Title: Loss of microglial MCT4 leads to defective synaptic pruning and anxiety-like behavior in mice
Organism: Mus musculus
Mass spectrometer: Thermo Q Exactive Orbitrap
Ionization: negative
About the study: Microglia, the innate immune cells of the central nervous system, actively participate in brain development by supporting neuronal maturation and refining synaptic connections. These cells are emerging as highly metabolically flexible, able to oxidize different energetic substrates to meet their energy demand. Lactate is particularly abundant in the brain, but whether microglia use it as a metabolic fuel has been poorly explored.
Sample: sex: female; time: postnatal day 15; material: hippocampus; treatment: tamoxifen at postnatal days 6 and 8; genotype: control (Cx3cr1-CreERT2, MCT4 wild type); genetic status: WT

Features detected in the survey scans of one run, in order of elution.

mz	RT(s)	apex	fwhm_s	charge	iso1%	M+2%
164.943	78	7.8e3	17	-	-	-
195.981	78	5.4e3	12	-	-	-
76.988	78	4.8e3	14	-	-	-
185.081	78	3.8e3	6	-	-	-
203.982	78	3.4e3	5	-	-	-
254.948	78	6.2e3	15	-	-	-
178.959	78	5.9e3	16	-	-	-
94.976	78	4.6e3	4	-	-	-
192.919	78	3.6e3	3	-	-	-
175.061	78	3.5e3	5	-	-	-
190.971	79	6.2e3	23	-	-	-
204.983	79	5.6e3	20	-	-	-
227.002	79	4.2e3	8	-	-	-
224.965	79	3.9e3	8	-	-	-
302.988	80	7.6e3	21	-	-	-
196.977	80	6.7e3	19	-	-	-
321.959	80	4.8e3	4	-	-	-
166.930	80	4.7e3	21	-	-	-
256.910	80	4.3e3	3	-	-	-
118.941	80	3.9e3	3	-	-	-
224.973	80	1.4e4	21	-	-	-
246.962	80	9.8e3	26	-	-	-
218.967	80	8.1e3	19	-	-	-
176.996	80	3.4e3	4	-	-	-
316.967	81	6.7e3	31	-	-	-
154.967	81	5.4e3	12	-	-	-
94.982	81	5.2e3	5	-	-	-
212.986	81	4.8e3	10	-	-	-
240.870	81	4.5e3	5	-	-	-
116.078	81	3.9e3	4	-	-	-
158.977	81	6.7e4	34	-	-	-
130.982	81	5.8e4	28	1	13	-
189.006	81	5.7e4	26	-	-	-
208.960	81	5.4e4	26	-	-	-
180.965	81	3.9e4	16	1	15	15
152.970	81	3.9e4	24	-	-	-
188.009	81	3.8e4	30	1	19	-
196.943	81	3.6e4	44	-	-	-
210.958	81	3.4e4	43	-	-	-
102.987	81	3.4e4	20	-	-	-
117.003	81	3.3e4	26	-	-	-
194.981	81	2.8e4	22	-	-	-
74.992	81	2.5e4	24	-	-	-
134.959	81	2.2e4	31	-	-	-
116.034	81	1.9e4	56	-	-	-
90.018	81	1.1e4	50	-	-	-
148.961	81	1.1e4	23	-	-	-
189.979	81	1.0e4	52	-	-	-
204.951	81	8.9e3	18	-	-	-
104.983	81	8.1e3	14	-	-	-
269.013	81	8.1e3	30	-	-	-
260.977	81	7.7e3	24	-	-	-
116.931	81	5.7e3	8	-	-	-
118.049	81	4.9e3	11	-	-	-
126.055	81	4.7e3	13	-	-	-
175.951	81	4.2e3	3	-	-	-
98.972	81	3.8e3	4	-	-	-
288.973	82	1.0e4	24	-	-	-
238.989	82	9.7e3	21	-	-	-
156.907	82	6.1e3	26	-	-	-
204.025	82	5.2e3	9	-	-	-
121.050	82	5.1e3	6	-	-	-
140.034	82	4.6e3	4	-	-	-
76.990	82	4.3e3	5	-	-	-
146.996	82	1.1e4	24	-	-	-
262.939	83	1.2e4	40	-	-	-
161.009	83	1.2e4	21	-	-	-
241.082	83	8.6e3	7	-	-	-
330.983	83	8.4e3	32	-	-	-
118.999	83	7.7e3	24	-	-	-
76.986	83	7.3e3	46	-	-	-
117.029	83	6.3e3	24	-	-	-
116.053	83	4.9e3	14	-	-	-
103.988	83	4.7e3	5	-	-	-
160.014	83	1.3e4	27	-	-	-
344.999	83	8.5e3	18	-	-	-
209.961	83	7.8e3	20	-	-	-
119.000	83	7.0e3	27	-	-	-
274.957	84	9.3e3	29	-	-	-
135.030	84	8.6e3	16	-	-	-
136.948	84	7.3e3	20	-	-	-
240.981	84	7.3e3	32	-	-	-
118.004	84	5.8e3	23	-	-	-
359.014	84	5.4e3	16	-	-	-
225.920	84	5.4e3	16	-	-	-
104.985	84	5.4e3	9	-	-	-
99.027	84	5.1e3	39	-	-	-
213.185	84	5.1e3	26	-	-	-
118.941	84	4.7e3	4	-	-	-
216.994	84	4.7e3	6	-	-	-
218.982	84	4.7e3	13	-	-	-
167.931	84	3.9e3	4	-	-	-
222.976	84	7.4e4	26	-	-	-
203.022	84	6.6e4	25	-	-	-
224.938	84	3.0e4	44	-	-	-
173.994	84	2.3e4	34	1	18	61
146.994	84	1.2e4	17	-	-	-
223.976	84	1.2e4	21	-	-	-
254.997	84	8.0e3	22	-	-	-
192.933	84	7.4e3	20	-	-	-
